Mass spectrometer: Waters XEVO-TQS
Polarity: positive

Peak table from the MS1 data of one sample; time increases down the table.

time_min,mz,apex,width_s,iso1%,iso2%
6.42,278.869,1.5e6,22,-,-
6.42,358.953,1.2e6,28,-,-
6.47,118.753,8.2e5,19,-,-
6.52,316.255,9.5e5,32,-,-
6.52,119.073,8.9e5,35,-,-
6.52,147.179,8.4e5,22,-,-
6.58,507.592,9.4e5,25,-,-
6.63,279.253,1.1e6,38,-,-
6.63,156.079,7.8e5,38,-,-
6.68,119.201,1.1e6,35,-,-
6.68,432.442,8.4e5,22,-,-
6.68,180.151,8.0e5,13,-,-
6.68,256.911,6.7e5,38,-,-
6.68,254.734,6.3e5,35,-,-
6.73,507.912,1.5e6,25,-,-
6.73,149.676,7.1e5,28,-,-
6.73,396.338,5.6e5,28,-,-
6.79,268.754,1.2e6,44,-,-
6.79,508.232,1.1e6,66,-,-
6.79,268.882,1.1e6,63,-,-
6.79,395.442,1.0e6,16,-,-
6.79,422.456,8.4e5,44,-,-
6.79,423.288,6.8e5,35,-,-
6.84,507.528,1.3e6,25,-,-
6.84,145.323,9.2e5,25,-,-
6.84,279.381,8.7e5,70,-,-
6.84,423.352,7.2e5,32,-,-
6.84,268.498,5.0e5,28,-,-
6.89,394.802,8.2e5,28,-,-
6.89,118.881,7.1e5,19,-,-
6.94,279.125,2.4e6,16,-,-
6.94,421.752,1.0e6,25,-,-
6.94,515.018,7.9e5,25,-,-
6.94,250.573,5.7e5,35,-,-
7.00,493.126,6.7e5,47,-,-
7.00,416.759,6.4e5,28,-,-
7.00,515.082,5.9e5,19,-,-
7.00,514.954,5.1e5,25,-,-
7.05,507.976,1.6e6,38,-,-
7.05,179.895,8.1e5,35,-,-
